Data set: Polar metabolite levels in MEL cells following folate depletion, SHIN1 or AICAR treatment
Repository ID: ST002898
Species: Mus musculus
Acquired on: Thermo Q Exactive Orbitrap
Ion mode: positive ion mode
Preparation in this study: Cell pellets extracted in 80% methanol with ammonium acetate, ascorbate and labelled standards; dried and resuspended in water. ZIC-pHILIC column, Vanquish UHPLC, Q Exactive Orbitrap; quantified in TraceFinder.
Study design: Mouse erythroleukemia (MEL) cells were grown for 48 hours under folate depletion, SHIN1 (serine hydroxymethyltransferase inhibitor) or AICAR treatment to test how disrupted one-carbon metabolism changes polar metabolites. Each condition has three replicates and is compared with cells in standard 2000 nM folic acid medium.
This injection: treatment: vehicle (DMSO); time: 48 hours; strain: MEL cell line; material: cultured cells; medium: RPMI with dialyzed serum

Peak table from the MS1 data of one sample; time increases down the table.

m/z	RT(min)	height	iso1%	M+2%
726.544	1.77	1.2e6	57	-
622.104	1.77	7.3e5	-	-
336.311	1.77	6.0e5	10	-
548.348	1.77	5.6e5	-	-
675.676	1.77	5.3e5	-	-
556.442	1.77	4.6e5	-	-
410.375	1.77	3.4e5	-	-
539.720	1.77	3.2e5	-	-
381.341	1.77	2.9e5	-	-
383.400	1.77	2.7e5	-	-
424.364	1.77	8.8e5	15	-
820.619	1.79	1.6e6	-	-
752.558	1.79	9.9e5	-	-
416.268	1.79	7.8e5	10	-
84.731	1.79	5.4e5	-	-
714.508	1.79	5.2e5	-	-
691.511	1.79	5.0e5	-	-
862.629	1.79	4.5e5	-	-
297.082	1.79	3.9e5	-	-
801.584	1.79	3.5e5	-	-
549.418	1.79	3.2e5	-	-
268.104	1.79	2.7e5	-	-
401.342	1.79	2.7e5	-	-
313.144	1.79	2.5e5	-	-
345.336	1.79	2.5e5	-	-
534.358	1.79	2.2e5	-	-
364.343	1.79	2.2e5	-	-
438.342	1.79	2.2e5	-	-
275.258	1.79	2.2e5	-	-
335.011	1.80	5.3e5	-	-
87.398	1.81	1.8e6	-	-
676.491	1.81	1.8e6	-	-
87.511	1.81	1.8e6	-	-
748.578	1.81	1.5e6	-	-
720.551	1.81	1.5e6	-	-
259.154	1.81	1.4e6	7	-
380.337	1.81	1.4e6	-	-
417.358	1.81	1.3e6	33	-
419.374	1.81	1.1e6	-	-
392.255	1.81	1.1e6	-	-
363.311	1.81	1.0e6	-	-
79.841	1.81	1.0e6	-	-
749.552	1.81	9.8e5	-	-
778.587	1.81	9.4e5	-	-
84.395	1.81	9.4e5	-	-
406.353	1.81	9.1e5	34	-
801.620	1.81	8.6e5	-	-
837.618	1.81	8.3e5	-	-
700.527	1.81	7.7e5	-	-
354.337	1.81	7.7e5	32	-
775.567	1.81	7.4e5	-	-
502.375	1.81	6.7e5	-	-
383.204	1.81	6.5e5	-	-
796.584	1.81	6.5e5	-	-
91.717	1.81	6.4e5	-	-
185.081	1.81	5.6e5	-	-
87.174	1.81	5.4e5	-	-
78.504	1.81	5.3e5	-	-
79.952	1.81	4.7e5	-	-
406.280	1.81	4.3e5	-	-
79.839	1.81	4.3e5	-	-
439.340	1.81	4.3e5	-	-
693.526	1.81	4.2e5	-	-
650.476	1.81	4.2e5	-	-
310.311	1.81	3.7e5	-	-
539.385	1.81	3.5e5	-	-
438.379	1.81	3.5e5	-	-
78.391	1.81	3.5e5	-	-
370.296	1.81	3.5e5	-	-
512.343	1.81	3.4e5	-	-
461.298	1.81	3.4e5	-	-
81.617	1.81	3.2e5	-	-
546.401	1.81	3.1e5	28	-
82.842	1.81	2.9e5	-	-
383.217	1.81	2.7e5	-	-
345.185	1.81	2.6e5	-	-
389.112	1.81	2.5e5	20	-
432.369	1.81	2.5e5	-	-
444.299	1.81	2.5e5	-	-
469.394	1.81	2.3e5	-	-
366.300	1.81	2.3e5	-	-
458.348	1.82	4.1e5	19	-
82.955	1.84	1.4e6	-	-
701.559	1.84	1.3e6	-	-
730.573	1.84	1.0e6	-	-
798.600	1.84	1.0e6	-	-
81.504	1.84	8.4e5	-	-
82.732	1.84	6.8e5	-	-
387.194	1.84	6.2e5	-	-
83.067	1.84	6.0e5	-	-
82.954	1.84	5.9e5	-	-
82.951	1.84	5.1e5	-	-
394.353	1.84	4.7e5	-	-
334.311	1.84	4.5e5	-	-
394.317	1.84	4.1e5	-	-
549.350	1.84	4.0e5	-	-
795.572	1.84	4.0e5	-	-
370.332	1.84	3.4e5	-	-
372.348	1.84	2.7e5	-	-
466.176	1.84	2.5e5	-	-
432.238	1.84	2.4e5	-	-
308.295	1.84	2.2e5	-	-
337.273	1.84	2.1e5	-	-
421.318	1.84	1.6e6	26	-
317.305	1.84	3.8e5	18	19
813.620	1.86	1.8e6	-	-
708.545	1.86	1.8e6	-	-
800.616	1.86	1.7e6	-	-
716.523	1.86	1.7e6	-	-
733.590	1.86	1.5e6	-	-
692.522	1.86	1.4e6	-	-
84.619	1.86	1.2e6	-	-
87.509	1.86	8.4e5	-	-
798.635	1.86	8.3e5	51	-
728.559	1.86	8.2e5	-	-
304.176	1.86	7.0e5	-	-
754.573	1.86	7.0e5	-	-
275.113	1.86	6.9e5	-	-
838.630	1.86	6.9e5	-	-
125.000	1.86	6.1e5	-	-
822.636	1.86	5.5e5	-	-
409.281	1.86	5.2e5	15	-
297.181	1.86	4.8e5	-	-
437.404	1.86	4.4e5	-	-
930.606	1.86	4.2e5	-	-
441.356	1.86	3.8e5	-	-
306.155	1.86	3.6e5	-	-
393.321	1.86	3.2e5	-	-
694.565	1.86	3.2e5	-	-
299.161	1.86	3.1e5	-	-
393.252	1.86	3.1e5	-	-
482.406	1.86	2.9e5	15	-
293.175	1.86	2.9e5	-	-
422.384	1.86	2.6e5	-	-
308.134	1.86	2.6e5	-	-
377.326	1.86	2.5e5	-	-
368.316	1.86	2.5e5	-	-
390.249	1.86	2.4e5	-	-
344.098	1.86	2.2e5	-	-
305.160	1.87	5.9e5	31	-
393.308	1.87	2.7e5	-	-
327.008	1.89	1.9e6	-	-
329.005	1.89	1.5e6	15	42
702.543	1.89	1.2e6	-	-
691.546	1.89	8.9e5	-	-
353.164	1.89	7.2e5	-	-
753.562	1.89	5.2e5	-	-
325.212	1.89	4.7e5	15	-
449.349	1.89	4.4e5	14	-
376.234	1.89	4.3e5	-	-
701.531	1.89	3.7e5	-	-
334.186	1.89	3.4e5	-	-
385.293	1.89	3.1e5	-	-
519.043	1.89	3.0e5	-	-
445.289	1.89	2.9e5	-	-
364.315	1.89	2.8e5	-	-
320.171	1.89	2.8e5	-	-
484.191	1.89	2.8e5	-	-
350.305	1.89	2.6e5	-	-
333.300	1.89	2.6e5	-	-
297.243	1.89	2.5e5	-	-
280.163	1.89	2.3e5	-	-
287.149	1.89	2.3e5	-	-
326.196	1.89	2.3e5	-	-
356.353	1.91	7.9e5	32	-
311.197	1.91	7.2e5	8	-
223.064	1.91	6.9e5	-	-
721.556	1.91	5.8e5	-	-
171.138	1.91	5.3e5	-	-
664.528	1.91	4.2e5	-	-
389.327	1.91	3.7e5	-	-
378.323	1.91	3.4e5	-	-
819.608	1.91	3.4e5	-	-
311.186	1.91	3.3e5	-	-
434.313	1.91	3.0e5	-	-
407.337	1.91	2.4e5	-	-
322.186	1.91	2.3e5	-	-
296.258	1.91	2.2e5	-	-
251.000	1.91	2.2e5	-	-
316.321	1.91	2.3e5	-	-
721.593	1.93	1.4e6	-	-
749.618	1.93	8.3e5	-	-
550.388	1.93	5.1e5	-	-
152.047	1.93	4.9e5	-	-
675.543	1.93	4.5e5	-	-
608.466	1.93	4.3e5	-	-
335.279	1.93	3.6e5	-	-
256.227	1.93	3.2e5	-	-
415.212	1.93	3.1e5	-	-
426.125	1.93	2.9e5	-	-
278.123	1.93	2.6e5	-	-
489.314	1.93	2.6e5	-	-
302.196	1.93	2.5e5	-	-
540.331	1.93	2.5e5	-	-
279.180	1.93	2.4e5	-	-
348.202	1.93	2.4e5	-	-
729.592	1.93	2.2e5	-	-
542.325	1.93	2.2e5	-	-
421.260	1.93	2.1e5	-	-
693.562	1.96	1.2e6	-	-
